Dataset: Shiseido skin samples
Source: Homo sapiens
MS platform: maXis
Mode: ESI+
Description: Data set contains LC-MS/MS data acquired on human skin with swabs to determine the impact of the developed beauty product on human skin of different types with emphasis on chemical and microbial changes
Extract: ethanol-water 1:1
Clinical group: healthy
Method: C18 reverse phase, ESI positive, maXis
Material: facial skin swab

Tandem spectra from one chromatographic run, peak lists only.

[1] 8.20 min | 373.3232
strong (>30%): 297.281 117.087
medium (5-30%): 298.279 268.256 97.100 215.059 286.824 227.200 175.032 324.931 355.805 177.130 352.838 371.195 315.208 367.204

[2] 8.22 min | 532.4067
strong (>30%): 371.279
medium (5-30%): 372.279 498.385 99.117 198.155 497.391
weak (<5%): 516.433 435.376 300.887 530.373 372.334 85.120 352.759 260.842 494.757 371.342 489.281 516.397 287.095 382.956

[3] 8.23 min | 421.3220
strong (>30%): 175.149 333.277 243.857 359.237 176.078 218.098 319.262 358.849 406.336 283.962

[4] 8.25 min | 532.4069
strong (>30%): 371.281 372.280
medium (5-30%): 153.094 373.270 344.815 262.255 385.172 530.685 99.115 371.345 484.851 496.788 517.402 530.379 497.392 217.107 483.855 373.983 493.720 350.054 530.267 420.788 502.605

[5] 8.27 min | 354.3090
strong (>30%): 331.298 349.316 350.315 349.226 352.307 281.849
medium (5-30%): 132.090 293.131 314.299 332.297 349.275 350.813 338.874 95.015 324.944 294.169 349.894 173.977
weak (<5%): 325.251

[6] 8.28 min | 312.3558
strong (>30%): 184.891 310.343 227.103 274.178
medium (5-30%): 274.287

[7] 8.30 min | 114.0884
strong (>30%): 114.091

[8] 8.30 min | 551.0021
strong (>30%): 247.077 503.974 539.488 115.963 519.104 529.485 547.861 536.994 499.409 227.196 356.887 549.494 281.978 531.494 540.505 311.260 238.949 141.897 406.347 528.130 531.016 528.993 285.135 548.410
medium (5-30%): 121.844 270.138 95.026 537.200 531.336 535.840 514.720

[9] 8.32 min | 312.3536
strong (>30%): 310.343 295.117
medium (5-30%): 99.114 176.957

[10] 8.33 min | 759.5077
strong (>30%): 757.538 602.045 416.317 718.213 426.384 617.420 413.275 365.139 414.252 550.332 578.959 671.513 366.918 299.064 588.381 135.935 416.190 309.275
medium (5-30%): 561.358 596.764 743.030 744.898 757.887 736.674

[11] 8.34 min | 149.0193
strong (>30%): 121.028 80.944

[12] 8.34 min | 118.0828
strong (>30%): 118.085
medium (5-30%): 99.510

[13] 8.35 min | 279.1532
strong (>30%): 149.025
medium (5-30%): 167.030 215.897 219.126
weak (<5%): 209.134

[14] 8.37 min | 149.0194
strong (>30%): 149.020
medium (5-30%): 124.965

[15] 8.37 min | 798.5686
strong (>30%): 413.266 409.331 149.020
medium (5-30%): 391.285 392.288 747.978 118.094 557.338 311.296 555.397 380.762 233.116 301.138 578.398 256.122 263.863 410.319 201.089 410.348 474.227 796.514 452.736 774.986 794.471 461.799 395.312 175.130
weak (<5%): 299.864 171.002 471.138 280.158 795.548 414.285 795.511 695.536 669.624

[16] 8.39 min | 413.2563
strong (>30%): 396.416 301.141 82.947 373.299 173.130 392.801 158.961 159.109 411.361 177.120
medium (5-30%): 375.766 379.402 233.218 396.369 398.431 368.402 269.301

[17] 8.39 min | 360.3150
strong (>30%): 184.890 194.051 201.170 353.829
medium (5-30%): 344.367

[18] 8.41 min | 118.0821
strong (>30%): 118.085
medium (5-30%): 114.956

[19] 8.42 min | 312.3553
strong (>30%): 107.045 245.104 184.886
medium (5-30%): 268.131

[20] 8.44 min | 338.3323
strong (>30%): 338.337 246.902 127.111 300.808 240.271 291.975
medium (5-30%): 218.279

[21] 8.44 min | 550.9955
strong (>30%): 538.004 432.942 528.008 548.515 384.737 543.939 437.107 467.980 481.997 251.894 298.359 143.971 458.807 549.239 117.957 350.968 267.180 243.897 504.836 536.989 120.104 190.905
medium (5-30%): 549.461 506.694 521.831 120.142 309.981 519.924

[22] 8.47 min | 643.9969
strong (>30%): 193.090 191.118 617.013 385.249 99.078 641.538 392.303 485.654 407.313 390.289 642.419 623.501 407.245 504.674 389.282 624.504 563.336 611.470 309.199
medium (5-30%): 321.016

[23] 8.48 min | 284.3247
strong (>30%): 261.896 279.908 279.928 137.129 90.971 238.090 212.125 158.963 246.874
medium (5-30%): 216.925 282.256 88.935 184.029 144.085

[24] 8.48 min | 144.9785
strong (>30%): 121.963 144.981

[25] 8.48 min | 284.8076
strong (>30%): 279.925 228.225 245.085 283.159 205.191
medium (5-30%): 200.874 261.906 165.161 263.888 284.809 244.869 213.888 266.216

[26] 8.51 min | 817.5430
strong (>30%): 815.607 774.482 315.178 665.581 385.749 588.568 711.085 813.599 297.278 676.364
medium (5-30%): 681.433 722.478 651.464 481.364 796.534 491.383 361.212 814.537 499.302 815.288 702.456 800.433 227.195 772.902 764.621 345.199 313.174 654.683 527.027 682.074 562.348

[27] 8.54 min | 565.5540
strong (>30%): 310.311 282.284 299.299 283.282 327.338 226.173
medium (5-30%): 125.079 521.885 328.332 282.312 429.768 500.790 300.308 311.318 397.761 442.218 563.112 302.366 400.844

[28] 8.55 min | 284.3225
strong (>30%): 279.900 262.901 125.084 242.090 267.202 230.860 216.922
medium (5-30%): 261.889 209.128

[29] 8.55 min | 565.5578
strong (>30%): 282.277 283.279 310.311
medium (5-30%): 327.336 299.309 311.311 309.331 80.948 187.152 282.320 338.098 96.084 235.131 298.131
weak (<5%): 312.167 310.993

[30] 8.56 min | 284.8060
strong (>30%): 261.891 243.881 100.112 205.179 151.061 262.890 281.918 283.190 279.917 227.203 281.892
medium (5-30%): 228.894

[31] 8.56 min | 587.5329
strong (>30%): 585.438 427.349 333.200 283.246 361.168 224.962 179.102 393.359 419.293 197.129 543.165 573.021 440.085 301.874
medium (5-30%): 208.919 108.846

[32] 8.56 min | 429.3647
strong (>30%): 411.367 312.309 175.113 228.151 227.175 159.117 131.082 372.296 281.218 378.070 211.148 324.319
medium (5-30%): 171.113 364.708 291.116 111.113

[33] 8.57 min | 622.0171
strong (>30%): 140.068 331.960 352.940 334.927 329.978 133.081 293.927 309.951 247.940 375.957 453.704 394.974 433.981 290.929 393.978 520.000 477.000 578.367 332.953 415.973 455.994 371.965 620.358 250.920 252.926 455.336 563.287 413.984 558.010 89.057 266.911 287.153 248.923 512.793 117.086 284.802

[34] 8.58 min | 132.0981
strong (>30%): 132.099
medium (5-30%): 86.098 97.958 115.961

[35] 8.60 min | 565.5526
strong (>30%): 310.309 282.279
medium (5-30%): 283.279 327.330 311.313 281.286 299.302 309.330 233.909 407.159 563.444 369.192 97.064 562.482 199.949 245.080 184.908 284.282 395.381 550.508
weak (<5%): 284.817 382.206 548.538 158.964 300.321 450.722 365.273 401.095 303.246 547.568 561.772 210.174 207.154

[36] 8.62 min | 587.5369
strong (>30%): 544.902 227.201 585.461 392.265 569.053 543.393 397.321 372.714 538.788 566.966 315.247 462.423 281.802

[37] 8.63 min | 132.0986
strong (>30%): 132.100 108.516
medium (5-30%): 99.513 109.515 86.094 98.957 111.350
weak (<5%): 105.155

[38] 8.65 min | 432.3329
strong (>30%): 197.008 198.956 393.271 184.885 287.277 430.301 412.373 180.871 262.032 339.262 368.842 298.862 321.190 430.443

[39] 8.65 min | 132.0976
strong (>30%): 132.100 86.095 115.965 109.015 101.010 98.968
medium (5-30%): 112.014 99.943

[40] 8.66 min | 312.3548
strong (>30%): 201.104 310.320 119.037 144.057 162.900 310.126 287.889
medium (5-30%): 219.024 212.026
